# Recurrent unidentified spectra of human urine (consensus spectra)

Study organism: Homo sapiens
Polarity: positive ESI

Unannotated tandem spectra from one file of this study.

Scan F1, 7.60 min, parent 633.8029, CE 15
63.8942/3
79.9625/2
106.0089/3
187.1077/3
254.9731/3
265.1825/3
298.0620/3
304.0627/3
387.1082/4
443.2437/2
447.1291/5
457.1866/14
458.1906/4
472.9171/3
478.0016/2
489.1407/4
505.2540/3
507.1525/4
512.1404/35
513.1435/7
520.9982/2
533.7626/9
534.2618/3
567.0052/3
582.6577/2
612.9633/3
615.8318/2
633.8021/100

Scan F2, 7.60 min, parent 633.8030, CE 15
152.8184/2
173.0920/1
186.2000/2
187.1075/3
201.0874/2
210.0812/2
271.0213/1
279.1693/2
320.0606/3
328.3198/2
337.0551/2
357.1774/3
359.0344/2
447.1294/2
454.2261/2
457.1851/8
470.1877/3
489.1396/3
507.1480/3
512.1414/10
513.1436/3
533.7625/6
590.7883/2
633.8025/100

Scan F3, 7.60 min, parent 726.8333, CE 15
119.9654/2
120.0811/1
127.0234/2
211.0403/2
227.0409/3
238.2708/2
269.8882/2
278.0262/2
315.7113/2
326.0370/4
327.0393/2
327.1288/3
345.1401/15
348.0190/3
397.1328/1
541.2552/2
552.4070/2
554.7654/4
555.2663/4
589.0419/3
646.0820/2
718.6167/3
726.8320/100

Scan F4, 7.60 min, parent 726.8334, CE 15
50.9117/5
51.0234/5
73.8838/5
88.8920/5
114.9859/4
130.8792/6
140.9547/5
171.0360/5
178.2248/10
252.7552/5
286.1396/6
326.0381/6
342.6800/6
345.1407/13
348.0215/5
353.0788/6
384.7083/7
426.0798/6
474.8564/6
547.9630/6
554.7657/8
577.7211/5
629.2711/5
726.8315/100

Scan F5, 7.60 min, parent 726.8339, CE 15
59.0691/3
60.9827/3
90.9133/2
93.0740/4
96.0857/2
142.9438/3
159.9743/2
162.0682/3
164.9496/3
201.9122/4
228.2358/4
300.0248/3
326.0376/5
345.1395/12
465.3601/4
554.7687/5
573.1027/3
606.0447/3
647.5458/3
689.9407/3
696.0934/3
709.7609/3
726.8335/100

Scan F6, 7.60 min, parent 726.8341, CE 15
114.1158/2
176.1451/2
178.2137/4
182.2114/3
208.9828/3
233.2400/3
246.3009/3
298.0983/2
314.1243/3
326.0373/5
345.1401/15
346.1419/3
513.3726/3
526.9854/3
554.7686/4
578.4744/2
600.1498/3
619.3318/3
648.0407/3
659.7999/3
726.8333/100

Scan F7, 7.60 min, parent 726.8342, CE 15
75.0613/3
92.9452/4
158.9558/2
178.2253/11
197.7984/2
253.7786/4
315.0660/4
321.9788/7
326.0374/12
345.1400/17
351.7587/4
383.1924/4
402.3554/3
453.0377/4
471.9245/4
554.7678/5
603.0130/3
605.6542/4
625.5559/2
670.9458/4
726.8334/100

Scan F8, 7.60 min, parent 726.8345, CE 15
71.9102/2
79.0072/3
93.9896/3
114.9479/3
133.9023/4
300.1163/3
308.1096/4
321.9795/4
326.0373/7
345.1401/14
408.8834/4
424.9236/3
463.5067/4
474.9227/3
477.3701/4
485.3212/3
534.2484/4
549.6354/4
598.8648/4
658.2502/4
715.9407/3
726.8334/100

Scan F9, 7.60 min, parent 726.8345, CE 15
65.9241/3
107.0485/4
112.9534/3
131.9597/3
178.2263/12
199.1006/6
231.9730/5
275.1273/5
326.0370/9
345.1407/18
351.9890/6
441.7088/6
448.1242/5
473.2452/5
479.4777/6
500.2919/3
617.5583/5
726.8331/100

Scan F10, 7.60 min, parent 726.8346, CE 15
50.0706/3
178.2272/8
220.0397/5
241.0271/5
326.0372/9
345.1400/18
354.3537/5
392.8090/5
411.0711/5
457.1344/4
554.7642/5
674.7299/5
726.8333/100

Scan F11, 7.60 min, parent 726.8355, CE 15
71.0990/3
83.0645/2
87.8706/2
90.9867/2
112.8992/2
132.0834/4
144.9105/4
151.9028/4
222.1014/4
232.8319/4
326.0357/6
329.7615/3
345.1408/18
374.4324/3
394.0575/3
451.2888/4
457.0748/4
489.3483/4
555.2665/4
625.0569/3
625.4326/4
681.2313/4
726.8332/100

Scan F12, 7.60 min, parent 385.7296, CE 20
86.0961/16
87.0550/3
88.0389/17
97.0644/4
155.1176/6
175.1187/3
183.1125/10
200.1391/100
201.1429/8
209.1148/7
211.1074/5
228.1341/31
244.1565/3
285.1555/6
326.0375/3
333.7002/12
334.2016/3
347.6975/4
368.7029/9
369.2047/4
377.2160/10
377.7174/4

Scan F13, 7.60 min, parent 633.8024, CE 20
164.9525/4
173.0920/12
187.1084/17
201.0876/18
201.9458/4
244.1306/4
258.1098/4
270.1082/5
272.8304/4
310.7484/4
331.1182/4
357.1773/8
387.1081/24
388.1101/4
447.1277/8
454.2296/8
457.1863/25
458.1893/7
470.1900/6
489.1407/7
505.2511/5
512.1406/68
513.1426/16
533.7612/25
534.2655/8
557.9234/4
590.7875/5
633.8022/100

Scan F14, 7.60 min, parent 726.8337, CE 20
173.0922/6
201.0869/12
214.9370/4
244.8082/3
258.1085/13
274.0376/4
274.8914/4
286.1394/22
286.7535/4
300.1183/9
317.1451/14
326.0369/11
327.1303/16
345.1405/100
346.1441/8
383.1927/18
440.2151/8
514.3718/4
554.7663/41
555.2674/19
561.7151/5
601.6545/4
608.7466/4
660.2942/4
726.8332/97

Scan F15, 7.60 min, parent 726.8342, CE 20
84.9887/5
145.0605/4
172.0733/5
173.0916/6
178.2252/18
201.0868/12
206.1384/5
220.0394/7
223.8042/5
258.1085/9
279.7285/5
286.1398/16
300.1187/10
317.1452/14
326.0376/14
327.1295/16
345.1404/78
346.1426/9
383.1935/9
391.4469/5
440.2122/6
474.6500/5
481.0719/5
521.1724/5
554.7662/23
555.2699/8
695.9968/6
726.8329/100

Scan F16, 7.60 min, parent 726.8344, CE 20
76.0691/4
138.9060/4
173.0919/10
178.2283/6
186.9766/4
201.0868/11
258.1084/16
261.2780/4
286.1400/20
300.1186/9
317.1456/11
327.1305/19
345.1404/100
346.1437/8
383.1923/24
440.2133/7
452.4625/4
452.4989/4
466.8291/4
469.7343/4
554.7680/39
555.2673/12
598.2857/7
702.3898/5
726.8333/96

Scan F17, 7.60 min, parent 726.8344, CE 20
120.1071/5
121.8682/5
143.0207/5
201.0869/15
258.1078/9
265.2880/5
286.1388/22
293.7678/3
300.1191/10
317.1450/14
327.1297/18
328.1320/5
345.1403/87
346.1429/8
378.3607/4
383.1922/17
443.2348/5
480.1522/5
499.0974/5
499.5199/6
537.2122/4
554.7677/35
555.2678/13
567.0831/3
579.7889/5
626.7930/6
677.5221/5
726.8328/100

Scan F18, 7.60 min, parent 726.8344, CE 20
50.9401/6
173.0923/9
201.0875/11
258.1086/13
261.1306/15
271.1619/5
286.1401/17
295.1611/5
299.1850/5
300.1190/12
305.1318/5
317.1459/17
326.0373/9
327.1301/17
339.0115/5
345.1407/92
346.1448/6
382.0280/5
383.1931/16
397.2978/6
429.0902/5
437.0761/5
456.3349/6
554.7678/27
555.2689/9
598.2828/7
620.0829/5
726.8340/100

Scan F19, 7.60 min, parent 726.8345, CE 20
83.0824/4
115.0358/4
116.0706/6
119.0646/4
201.0871/16
240.0967/4
258.1090/9
286.1400/16
300.1194/7
317.1463/16
326.0382/9
327.1300/19
333.0230/4
336.1058/5
345.1407/89
346.1451/9
376.9947/4
383.1924/22
428.8776/4
440.2168/8
469.4747/5
469.7310/6
479.1440/5
531.9556/5
554.7673/30
555.2696/8
689.6548/5
726.8346/100

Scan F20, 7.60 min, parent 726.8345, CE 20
104.1131/5
159.0777/5
173.0918/11
201.0871/16
236.8023/5
240.0980/8
258.1077/16
276.7144/5
286.1398/19
300.1193/11
307.9964/5
317.1454/15
326.0377/16
327.1295/21
345.1405/100
346.1446/5
348.0182/6
355.2162/5
382.2085/5
383.1917/20
440.2146/6
458.1883/5
515.2098/5
554.7676/42
555.2681/19
629.2087/5
717.8300/8
726.8333/90

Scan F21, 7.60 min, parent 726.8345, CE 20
84.9577/6
104.8777/6
158.9204/6
173.0918/15
201.0871/18
240.0981/8
252.0877/6
258.1087/16
286.1397/23
295.1168/6
300.1188/12
307.0302/6
317.1458/21
327.1303/22
345.1406/100
346.1439/14
383.1649/6
383.1930/18
440.2138/9
458.1867/6
501.7813/6
512.7863/6
554.7661/30
555.2681/22
669.8066/7
688.4058/7
697.1764/6
726.8339/74

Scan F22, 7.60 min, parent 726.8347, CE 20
60.9998/5
125.8606/4
146.1805/4
147.1369/2
151.9460/4
153.8389/5
173.0923/9
198.0604/5
201.0871/13
240.0986/5
258.1089/8
286.1401/17
300.1201/8
317.1459/12
318.0817/5
327.1311/10
345.1410/79
346.1449/5
383.1926/13
440.2165/5
447.0602/4
554.7671/26
555.2677/10
611.3320/5
619.2858/5
726.8340/100

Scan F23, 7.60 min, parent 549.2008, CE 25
246.2199/3
274.0915/8
292.1026/4
323.1270/10
394.6500/3
403.6526/100
404.1545/29

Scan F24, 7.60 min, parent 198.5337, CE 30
53.9383/8
56.9641/9
69.0328/9
74.0958/10
81.0329/4
84.9591/5
85.0278/13
97.0279/12
98.9748/6
108.0439/6
112.9757/38
115.9636/15
121.0280/100
122.0313/16
123.0318/15
133.9495/9
133.9742/5
150.0071/14
156.0478/4
157.0716/6
157.9900/5
168.0179/8
171.0874/5
174.9842/4
176.0015/11
181.0719/12
192.0178/5
194.0125/25

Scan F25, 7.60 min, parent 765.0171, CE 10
57.8966/5
124.0131/6
165.0237/4
177.2102/6
187.1081/66
196.0552/6
210.7545/6
237.8311/7
253.8079/4
357.1780/38
362.3673/7
367.4529/6
372.1526/28
454.2299/20
510.4620/7
511.2523/18
521.5139/6
522.5567/7
548.4915/6
622.8998/6
627.2090/7
650.8317/6
765.0157/100

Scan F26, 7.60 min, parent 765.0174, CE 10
118.0344/5
129.8605/4
163.9366/4
187.1080/63
202.9751/4
205.1890/5
259.2856/5
263.3242/5
357.1780/29
358.2480/5
366.3476/5
372.1518/24
380.4153/3
425.6801/3
437.2193/5
454.2307/24
455.2309/5
511.2520/8
512.2524/5
542.4818/5
573.5113/5
660.7457/5
714.4655/5
759.3423/8
765.0162/100

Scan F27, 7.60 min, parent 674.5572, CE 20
93.9157/5
116.0706/10
166.0531/5
173.0915/7
178.2271/12
179.1149/5
253.8600/4
286.1397/100
287.1431/7
347.7167/5
446.1969/5
490.3903/5
541.8593/5
551.3340/5
606.8947/5
669.2957/5

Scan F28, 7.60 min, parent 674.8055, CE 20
116.0706/11
116.9752/3
134.1499/3
171.0761/9
173.0924/4
178.2247/9
236.1032/3
274.0920/5
286.1397/100
287.1433/9
343.1667/3
362.3004/3
364.1463/3
365.8326/4
387.1918/3
537.4678/4
634.0627/3

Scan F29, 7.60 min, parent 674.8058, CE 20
116.0706/10
171.0765/5
286.1399/100
287.1430/10

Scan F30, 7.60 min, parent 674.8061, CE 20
116.0706/9
171.0760/8
286.1398/100
287.1437/11
